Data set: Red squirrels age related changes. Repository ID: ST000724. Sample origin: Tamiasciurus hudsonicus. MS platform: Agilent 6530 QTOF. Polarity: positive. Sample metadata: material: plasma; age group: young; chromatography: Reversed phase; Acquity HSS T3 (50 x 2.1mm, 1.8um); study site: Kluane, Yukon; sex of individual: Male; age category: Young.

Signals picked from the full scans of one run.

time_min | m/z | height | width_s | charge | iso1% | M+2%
8.64 | 473.114 | 2.7e3 | 10 | - | - | -
8.65 | 737.255 | 4.2e3 | 6 | 1 | 60 | -
8.65 | 720.251 | 2.9e3 | 6 | 1 | 54 | -
8.66 | 366.126 | 1.8e4 | 7 | - | - | -
8.66 | 299.165 | 1.3e4 | 5 | 1 | 23 | -
8.66 | 385.106 | 9.2e3 | 5 | 1 | 24 | -
8.66 | 297.149 | 8.1e3 | 5 | 1 | 21 | -
8.66 | 347.150 | 7.6e3 | 5 | 1 | 24 | -
8.66 | 301.145 | 7.5e3 | 6 | 1 | 27 | -
8.66 | 885.333 | 7.4e3 | 4 | 2 | 104 | -
8.67 | 271.081 | 1.2e4 | 5 | 1 | 19 | -
8.67 | 386.636 | 7.3e3 | 7 | 2 | 61 | -
8.67 | 237.128 | 5.2e3 | 4 | - | - | -
8.67 | 747.210 | 5.1e3 | 7 | 1 | 50 | 29
8.67 | 221.133 | 4.7e3 | 6 | - | - | -
8.67 | 675.277 | 4.5e3 | 4 | 1 | 48 | -
8.67 | 407.180 | 3.9e3 | 5 | - | - | -
8.68 | 539.695 | 1.3e4 | 6 | 2 | 41 | -
8.68 | 447.076 | 3.5e3 | 9 | - | - | -
8.68 | 720.749 | 2.7e3 | 7 | 2 | 57 | -
8.69 | 366.625 | 8.4e3 | 7 | 1 | 8 | -
8.69 | 473.118 | 2.9e3 | 7 | - | - | -
8.70 | 182.565 | 1.8e4 | 9 | 2 | 29 | -
8.70 | 234.079 | 9.0e3 | 9 | - | - | -
8.70 | 212.089 | 7.1e3 | 4 | - | - | -
8.70 | 203.079 | 5.4e3 | 9 | - | - | -
8.71 | 773.231 | 3.7e3 | 8 | 1 | 48 | 48
8.71 | 213.566 | 3.5e3 | 10 | - | - | -
8.72 | 427.091 | 7.0e3 | 4 | 1 | 25 | -
8.73 | 213.108 | 2.8e3 | 9 | - | - | -
8.74 | 211.096 | 5.4e3 | 6 | - | - | -
8.74 | 294.862 | 4.8e3 | 13 | 3 | 57 | -
8.75 | 574.204 | 8.9e3 | 4 | 1 | 34 | -
8.75 | 225.111 | 6.7e3 | 5 | 1 | 21 | -
8.75 | 181.083 | 2.8e3 | 8 | - | - | -
8.77 | 441.788 | 4.9e3 | 12 | 2 | 64 | -
8.78 | 132.102 | 3.0e3 | 104 | - | - | -
8.78 | 401.180 | 2.8e3 | 7 | 1 | 25 | -
8.81 | 335.090 | 4.0e3 | 6 | 1 | 26 | -
8.82 | 313.109 | 4.5e3 | 4 | 1 | 21 | -
8.87 | 432.281 | 1.7e4 | 4 | 1 | 24 | 4
8.87 | 267.137 | 4.7e3 | 5 | - | - | -
8.87 | 289.116 | 3.2e3 | 5 | - | - | -
8.88 | 415.255 | 1.2e4 | 4 | 1 | 24 | 6
8.89 | 238.108 | 8.7e3 | 6 | - | - | -
8.89 | 241.106 | 3.7e3 | 11 | 1 | 20 | -
8.91 | 241.107 | 3.5e3 | 5 | - | - | -
8.91 | 260.093 | 3.4e3 | 3 | - | - | -
8.93 | 269.173 | 8.2e3 | 5 | 1 | 16 | -
8.93 | 116.029 | 3.1e3 | 326 | - | - | -
8.93 | 167.143 | 2.9e3 | 4 | 1 | 19 | -
8.99 | 349.091 | 3.4e3 | 5 | 1 | 20 | -
9.01 | 186.112 | 4.9e3 | 6 | 1 | 18 | -
9.06 | 125.096 | 4.1e3 | 5 | - | - | -
9.06 | 239.137 | 3.0e3 | 6 | - | - | -
9.07 | 183.100 | 5.7e3 | 6 | - | - | -
9.07 | 143.107 | 4.3e3 | 5 | 1 | 16 | -
9.07 | 183.573 | 2.9e3 | 5 | - | - | -
9.07 | 433.119 | 2.7e3 | 6 | 1 | 31 | -
9.08 | 384.167 | 4.6e3 | 4 | 1 | 32 | -
9.08 | 205.568 | 3.5e3 | 5 | 2 | 35 | -
9.08 | 345.171 | 2.9e3 | 5 | - | - | -
9.09 | 719.305 | 1.3e4 | 4 | 1 | 48 | -
9.09 | 241.158 | 8.7e3 | 6 | 1 | 22 | -
9.09 | 235.087 | 7.3e3 | 5 | 2 | 25 | -
9.09 | 349.166 | 4.6e3 | 5 | 1 | 27 | -
9.09 | 429.108 | 2.8e3 | 5 | 1 | 25 | 38
9.09 | 333.166 | 2.8e3 | 5 | - | - | -
9.18 | 192.066 | 5.4e3 | 6 | - | - | -
9.19 | 256.170 | 3.6e3 | 7 | - | - | -
9.24 | 184.991 | 2.7e3 | 5 | - | - | -
9.27 | 167.013 | 3.8e3 | 69 | - | - | -
9.34 | 436.155 | 2.8e3 | 5 | 1 | 27 | -
9.34 | 223.134 | 2.8e3 | 9 | - | - | -
9.45 | 311.082 | 3.1e3 | 5 | 1 | 17 | -
9.45 | 321.097 | 2.8e3 | 6 | 1 | 18 | -
9.51 | 233.092 | 3.8e3 | 5 | - | - | -
9.54 | 181.085 | 4.5e3 | 9 | - | - | -
9.54 | 184.996 | 2.9e3 | 11 | - | - | -
9.59 | 476.308 | 1.4e4 | 4 | 1 | 23 | 7
9.59 | 459.282 | 1.0e4 | 4 | 1 | 28 | 5
9.62 | 223.135 | 3.3e3 | 6 | - | - | -
9.62 | 149.003 | 2.8e3 | 69 | - | - | -
9.63 | 245.118 | 2.7e3 | 5 | - | - | -
9.64 | 195.102 | 2.8e3 | 4 | - | - | -
9.65 | 126.978 | 4.8e3 | 66 | - | - | -
9.65 | 237.112 | 2.7e3 | 7 | - | - | -
9.69 | 174.148 | 4.8e3 | 6 | 1 | 12 | -
9.69 | 795.871 | 8.9e3 | 4 | 2 | 79 | -
9.70 | 225.145 | 2.9e3 | 4 | - | - | -
9.72 | 269.172 | 5.0e3 | 6 | - | - | -
9.72 | 118.086 | 3.8e3 | 518 | - | - | -
9.73 | 497.234 | 4.0e3 | 5 | 3 | 83 | -
9.74 | 504.561 | 6.7e3 | 4 | 3 | 67 | -
9.74 | 244.189 | 3.3e3 | 5 | - | - | -
9.74 | 509.884 | 5.2e3 | 5 | 3 | 69 | -
9.74 | 756.340 | 2.9e3 | 4 | 2 | 93 | -
9.75 | 184.990 | 2.8e3 | 7 | - | - | -
9.77 | 254.077 | 9.3e3 | 5 | 1 | 17 | -
9.80 | 203.065 | 1.1e4 | 5 | 1 | 13 | -
